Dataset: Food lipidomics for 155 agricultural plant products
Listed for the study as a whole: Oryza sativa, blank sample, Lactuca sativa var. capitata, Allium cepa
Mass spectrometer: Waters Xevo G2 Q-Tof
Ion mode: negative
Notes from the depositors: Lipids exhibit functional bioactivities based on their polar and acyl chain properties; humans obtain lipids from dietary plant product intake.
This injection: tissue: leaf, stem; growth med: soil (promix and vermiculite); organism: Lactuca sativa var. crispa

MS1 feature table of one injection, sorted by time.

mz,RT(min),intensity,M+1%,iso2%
205.053,0.30,4.1e2,-,-
168.038,0.31,3.5e2,-,-
429.114,0.32,3.5e2,-,-
295.083,0.32,3.9e2,-,-
457.209,0.32,2.0e2,-,-
180.841,0.33,5.1e2,-,-
644.168,0.33,2.7e2,-,-
206.976,0.33,1.9e2,-,-
490.095,0.34,1.8e2,-,-
715.203,0.35,7.0e2,-,-
453.130,0.35,4.1e2,-,-
117.021,0.35,3.2e2,-,-
252.994,0.36,1.7e2,-,-
117.018,0.36,2.8e2,-,-
138.025,0.36,1.7e2,-,-
121.036,0.36,1.7e2,-,-
327.219,0.36,4.0e2,-,-
217.806,0.36,2.2e2,-,-
124.053,0.36,1.7e2,-,-
220.807,0.37,4.0e2,-,-
109.041,0.37,4.8e2,-,-
144.883,0.37,3.2e2,-,-
215.815,0.37,2.2e2,-,-
134.871,0.38,3.4e2,-,-
100.935,0.38,1.8e2,-,-
172.044,0.38,3.0e2,-,-
137.009,0.38,2.4e2,-,-
216.810,0.38,2.3e2,-,-
109.043,0.39,5.7e2,-,-
217.816,0.39,2.0e2,-,-
210.956,0.39,4.6e2,-,-
178.980,0.40,5.1e2,-,-
329.232,0.40,2.9e2,-,-
132.868,0.41,5.2e2,-,-
214.154,0.41,4.8e2,-,-
180.899,0.41,4.3e2,-,-
203.939,0.41,2.2e2,-,-
116.964,0.41,1.8e2,-,-
136.911,0.41,1.6e2,-,-
102.951,0.41,4.7e2,-,-
232.766,0.41,2.3e2,-,-
341.052,0.42,4.2e2,-,-
178.977,0.42,6.1e2,-,-
132.872,0.42,4.5e2,-,-
278.736,0.42,3.2e2,-,-
166.909,0.42,1.6e2,-,-
137.024,0.43,2.2e2,-,-
206.970,0.43,5.6e2,-,-
313.073,0.43,2.0e2,-,-
322.718,0.43,3.1e2,-,-
210.951,0.44,6.7e2,-,-
167.035,0.44,3.0e2,-,-
329.237,0.44,5.2e2,-,-
218.810,0.45,4.2e2,-,-
109.041,0.45,4.4e2,-,-
329.119,0.45,2.5e2,-,-
137.030,0.45,1.9e2,-,-
252.998,0.46,2.8e2,-,-
211.135,0.46,2.8e2,-,-
379.098,0.46,2.0e2,-,-
132.869,0.47,2.7e2,-,-
184.951,0.48,3.2e2,-,-
322.713,0.48,2.3e2,-,-
214.816,0.48,2.0e2,-,-
221.845,0.48,1.7e2,-,-
353.088,0.49,3.2e2,-,-
216.812,0.49,2.6e2,-,-
217.807,0.50,2.1e2,-,-
256.956,0.51,1.9e2,-,-
102.950,0.51,1.7e2,-,-
160.840,0.52,2.6e2,-,-
137.025,0.52,2.6e2,-,-
134.991,0.52,1.9e2,-,-
239.072,0.53,1.8e2,-,-
341.054,0.53,1.7e2,-,-
218.807,0.53,3.9e2,-,-
221.845,0.53,3.8e2,-,-
137.009,0.54,2.7e2,-,-
100.930,0.55,1.7e2,-,-
134.865,0.55,3.8e2,-,-
178.979,0.55,1.9e2,-,-
100.936,0.56,1.8e2,-,-
217.811,0.56,1.6e2,-,-
170.835,0.57,1.7e2,-,-
158.979,0.58,2.0e2,-,-
355.030,0.58,2.0e2,-,-
210.950,0.58,6.3e2,-,-
256.961,0.58,4.5e2,-,-
223.026,0.59,2.9e2,-,-
206.977,0.59,2.0e2,-,-
142.886,0.59,1.6e2,-,-
222.809,0.60,2.1e2,-,-
197.807,0.60,2.1e2,-,-
257.822,0.60,1.6e2,-,-
219.847,0.61,5.0e2,-,-
218.807,0.61,2.0e2,-,-
162.841,0.61,1.9e2,-,-
109.042,0.61,5.3e2,-,-
320.714,0.61,2.3e2,-,-
355.037,0.63,3.2e2,-,-
256.957,0.63,3.2e2,-,-
218.803,0.63,2.2e2,-,-
160.842,0.63,1.9e2,-,-
142.882,0.63,1.8e2,-,-
261.891,0.64,1.8e2,-,-
132.865,0.64,2.7e2,-,-
221.841,0.65,4.3e2,-,-
134.868,0.65,3.3e2,-,-
137.011,0.65,2.7e2,-,-
141.864,0.65,2.1e2,-,-
132.870,0.66,3.2e2,-,-
197.808,0.66,1.8e2,-,-
142.886,0.66,1.8e2,-,-
109.041,0.67,6.1e2,-,-
160.845,0.68,1.7e2,-,-
293.175,0.68,6.2e2,-,-
100.935,0.68,2.8e2,-,-
221.842,0.69,5.6e2,-,-
180.924,0.69,2.4e2,-,-
197.805,0.70,5.0e2,-,-
255.828,0.70,4.0e2,-,-
109.039,0.70,5.1e2,-,-
206.973,0.71,3.2e2,-,-
162.841,0.71,2.4e2,-,-
320.717,0.72,3.0e2,-,-
236.109,0.72,3.6e2,-,-
261.897,0.73,4.1e2,-,-
695.462,0.73,3.1e2,-,-
187.865,0.73,1.7e2,-,-
293.179,0.74,4.6e2,-,-
197.812,0.74,2.0e2,-,-
160.844,0.74,4.3e2,-,-
295.043,0.75,2.2e2,-,-
299.002,0.75,1.8e2,-,-
106.038,0.76,2.3e2,-,-
322.713,0.76,6.4e2,-,-
256.959,0.76,2.2e2,-,-
132.869,0.77,2.3e2,-,-
134.867,0.77,3.5e2,-,-
144.880,0.78,1.8e2,-,-
142.883,0.78,1.8e2,-,-
221.844,0.79,5.3e2,-,-
137.010,0.79,2.0e2,-,-
197.810,0.79,1.8e2,-,-
322.720,0.79,2.4e2,-,-
320.723,0.80,2.7e2,-,-
195.816,0.80,2.5e2,-,-
136.864,0.81,2.2e2,-,-
256.960,0.81,2.2e2,-,-
162.841,0.81,4.4e2,-,-
160.843,0.81,2.3e2,-,-
134.036,0.81,1.7e2,-,-
206.973,0.82,2.5e2,-,-
160.840,0.83,4.4e2,-,-
187.861,0.83,1.8e2,-,-
199.806,0.84,3.1e2,-,-
341.048,0.84,2.7e2,-,-
195.812,0.84,3.6e2,-,-
255.819,0.84,1.7e2,-,-
695.467,0.85,2.5e2,-,-
132.869,0.85,2.3e2,-,-
696.472,0.86,2.8e2,-,-
106.041,0.86,2.2e2,-,-
671.468,0.86,2.0e2,-,-
195.812,0.87,3.7e2,-,-
178.974,0.87,2.1e2,-,-
189.861,0.87,1.9e2,-,-
221.844,0.88,4.3e2,-,-
169.880,0.88,2.1e2,-,-
291.197,0.88,3.9e2,-,-
178.980,0.88,2.0e2,-,-
136.866,0.88,1.8e2,-,-
100.933,0.89,3.6e2,-,-
206.974,0.89,3.4e2,-,-
134.865,0.90,4.4e2,-,-
695.469,0.90,2.1e2,-,-
239.068,0.91,2.6e2,-,-
263.889,0.91,1.8e2,-,-
255.823,0.92,2.8e2,-,-
137.008,0.92,2.1e2,-,-
195.809,0.92,2.0e2,-,-
162.841,0.92,2.1e2,-,-
197.810,0.93,2.6e2,-,-
303.935,0.93,1.7e2,-,-
221.845,0.94,6.2e2,-,-
160.843,0.94,2.4e2,-,-
276.741,0.94,1.7e2,-,-
320.726,0.94,2.3e2,-,-
102.949,0.95,1.6e2,-,-
221.841,0.95,4.0e2,-,-
100.932,0.95,3.3e2,-,-
180.919,0.96,2.4e2,-,-
693.442,0.97,1.9e2,-,-
257.818,0.97,2.6e2,-,-
324.708,0.98,1.6e2,-,-
197.809,0.99,4.3e2,-,-
178.977,0.99,3.4e2,-,-
195.815,0.99,2.4e2,-,-
199.809,0.99,2.0e2,-,-
134.863,1.00,2.8e2,-,-
142.883,1.00,1.9e2,-,-
671.466,1.02,3.1e2,-,-
206.970,1.02,2.1e2,-,-
671.476,1.02,3.0e2,-,-
320.716,1.02,3.1e2,-,-
295.048,1.03,2.2e2,-,-
137.007,1.03,1.8e2,-,-
160.840,1.04,3.4e2,-,-
109.040,1.05,6.1e2,-,-
162.840,1.05,2.2e2,-,-
252.997,1.05,2.1e2,-,-
106.040,1.05,3.5e2,-,-
144.881,1.05,3.3e2,-,-
194.080,1.05,1.8e2,-,-
158.968,1.06,2.2e2,-,-
180.922,1.06,1.7e2,-,-
158.974,1.06,3.4e2,-,-
210.949,1.07,4.6e2,-,-
221.842,1.08,5.5e2,-,-
206.976,1.08,3.5e2,-,-
125.877,1.08,2.0e2,-,-
322.719,1.09,4.7e2,-,-
303.944,1.10,1.8e2,-,-
100.932,1.10,3.0e2,-,-
110.034,1.11,2.0e2,-,-
158.977,1.11,2.0e2,-,-
136.052,1.11,1.7e2,-,-
197.807,1.12,3.8e2,-,-
309.174,1.12,4.4e2,-,-
178.981,1.13,3.2e2,-,-
100.935,1.13,2.9e2,-,-
261.898,1.13,1.7e2,-,-
109.043,1.14,5.1e2,-,-
221.841,1.14,5.0e2,-,-
162.838,1.14,2.1e2,-,-
158.978,1.15,1.9e2,-,-
320.716,1.16,2.0e2,-,-
671.475,1.16,2.8e2,-,-
132.867,1.16,2.2e2,-,-
100.932,1.17,2.2e2,-,-
309.174,1.17,5.2e2,-,-
261.893,1.17,2.8e2,-,-
322.720,1.18,4.2e2,-,-
293.218,1.18,1.8e2,-,-
178.982,1.18,2.1e2,-,-
275.166,1.19,4.7e2,-,-
160.845,1.19,2.2e2,-,-
109.039,1.20,6.2e2,-,-
168.988,1.20,5.6e2,-,-
324.714,1.20,1.6e2,-,-
353.205,1.21,2.5e2,-,-
178.978,1.21,1.9e2,-,-
148.051,1.21,1.6e2,-,-
206.972,1.22,3.5e2,-,-
275.173,1.22,3.1e2,-,-
299.001,1.22,3.0e2,-,-
695.464,1.23,2.7e2,38,-
293.214,1.23,2.2e2,-,-
322.715,1.23,3.0e2,-,-
100.935,1.23,2.4e2,-,-
199.808,1.23,1.9e2,-,-
321.214,1.24,6.0e2,-,-
676.379,1.24,4.2e2,-,-
738.368,1.24,3.0e2,-,-
210.947,1.24,4.0e2,-,-
197.813,1.24,4.0e2,-,-
773.334,1.25,1.8e2,-,-
675.357,1.25,6.3e2,-,-
160.841,1.25,2.8e2,-,-
221.843,1.25,5.4e2,-,-
397.224,1.25,1.8e2,-,-
210.950,1.26,5.5e2,-,-
711.342,1.26,4.2e2,-,-
263.890,1.26,3.1e2,-,-
257.815,1.27,2.2e2,-,-
722.374,1.27,5.0e2,-,-
206.974,1.28,3.3e2,-,-
195.813,1.28,2.5e2,-,-
321.209,1.28,2.9e2,-,-
695.466,1.29,3.7e2,-,-
711.349,1.29,1.9e2,-,-
676.365,1.30,3.7e2,-,-
261.896,1.30,2.9e2,-,-
141.870,1.30,2.4e2,-,-
142.878,1.30,3.2e2,-,-
134.867,1.30,3.0e2,-,-
144.882,1.30,1.9e2,-,-
100.933,1.30,3.8e2,-,-
693.457,1.30,3.5e2,-,-
255.823,1.30,2.7e2,-,-
257.824,1.31,2.8e2,-,-
341.048,1.31,2.2e2,-,-
675.370,1.32,5.7e2,-,-
738.362,1.32,2.7e2,-,-
259.819,1.32,2.1e2,-,-
320.722,1.33,2.5e2,-,-
676.377,1.33,2.0e2,-,-
167.879,1.33,1.7e2,-,-
178.979,1.34,2.5e2,-,-
194.082,1.34,1.7e2,-,-
675.360,1.34,5.7e2,-,-
210.951,1.34,5.3e2,-,-
160.841,1.34,3.1e2,-,-
199.808,1.34,1.8e2,-,-
107.023,1.35,2.0e2,-,-
695.461,1.35,3.2e2,-,-
134.863,1.35,1.8e2,-,-
109.038,1.36,4.3e2,-,-
180.841,1.36,7.1e2,-,-
261.896,1.36,2.6e2,-,-
132.867,1.37,2.8e2,-,-
121.032,1.37,2.3e2,-,-
123.055,1.37,1.7e2,-,-
562.317,1.38,2.4e2,-,-
696.464,1.38,2.0e2,-,-
252.998,1.38,1.8e2,-,-
210.948,1.38,5.6e2,-,-
158.976,1.38,1.6e2,-,-
341.050,1.38,1.7e2,-,-
255.822,1.39,6.2e2,-,-
474.267,1.39,2.2e2,-,-
318.720,1.39,2.0e2,-,-
671.481,1.40,2.6e2,-,-
194.077,1.41,1.6e2,-,-
259.814,1.41,2.5e2,-,-
160.839,1.42,2.4e2,-,-
325.181,1.42,2.2e2,-,-
206.974,1.43,2.2e2,-,-
256.957,1.43,1.7e2,-,-
294.189,1.44,2.5e2,-,-
257.178,1.44,3.0e2,-,-
671.469,1.44,2.8e2,-,-
162.841,1.44,2.3e2,-,-
142.877,1.44,3.5e2,-,-
180.926,1.44,1.9e2,-,-
134.863,1.45,5.6e2,-,-
474.266,1.45,2.1e2,-,-
136.051,1.45,1.9e2,-,-
263.892,1.46,2.2e2,-,-
695.458,1.46,2.8e2,-,-
160.843,1.46,2.5e2,-,-
197.808,1.46,3.0e2,-,-
252.996,1.46,2.8e2,-,-
481.258,1.46,2.0e2,-,-
220.844,1.46,1.7e2,-,-
221.842,1.47,7.3e2,-,-
259.814,1.47,3.9e2,-,-
320.716,1.47,2.3e2,-,-
178.972,1.47,2.8e2,-,-
278.225,1.47,2.5e2,-,-
322.717,1.48,2.2e2,-,-
695.474,1.48,3.4e2,-,-
199.800,1.48,2.2e2,-,-
551.290,1.49,6.3e2,-,-
180.837,1.49,6.2e2,-,-
295.225,1.49,3.4e2,-,-
514.315,1.49,5.1e2,-,-
561.332,1.49,4.5e2,-,-
158.976,1.50,4.5e2,-,-
671.480,1.50,3.8e2,-,-
144.880,1.50,3.5e2,-,-
640.168,1.50,2.9e2,-,-
169.872,1.50,2.2e2,-,-
693.447,1.50,2.0e2,-,-
255.820,1.51,4.4e2,-,-
178.980,1.51,2.0e2,-,-
674.154,1.51,2.7e2,-,-
257.818,1.52,5.1e2,-,-
109.041,1.53,5.7e2,-,-
503.068,1.55,1.7e2,-,-
165.038,1.55,4.2e2,-,-
162.839,1.55,2.2e2,-,-
613.245,1.55,1.9e2,-,-
257.820,1.55,4.3e2,-,-
100.933,1.56,5.1e2,-,-
130.966,1.56,1.8e2,-,-
695.463,1.56,3.9e2,-,-
160.840,1.56,2.6e2,-,-
599.338,1.56,2.4e2,-,-
578.320,1.56,2.3e2,-,-
206.973,1.57,1.8e2,-,-
639.180,1.58,2.3e2,-,-
255.822,1.59,5.4e2,-,-
673.298,1.59,4.5e2,-,-
285.247,1.59,4.0e2,-,-
137.009,1.59,2.7e2,-,-
134.037,1.59,1.9e2,-,-
285.242,1.60,3.2e2,-,-
611.273,1.61,4.2e2,-,-
666.074,1.61,2.2e2,-,-
158.976,1.61,3.5e2,-,-
603.213,1.62,2.6e2,-,-
638.169,1.62,4.1e2,-,-
219.845,1.63,7.3e2,-,-
476.280,1.63,6.7e2,-,-
613.228,1.63,2.1e2,-,-
561.317,1.64,4.5e2,-,-
189.860,1.64,2.2e2,-,-
337.201,1.64,6.9e2,-,-
339.198,1.64,2.2e2,-,-
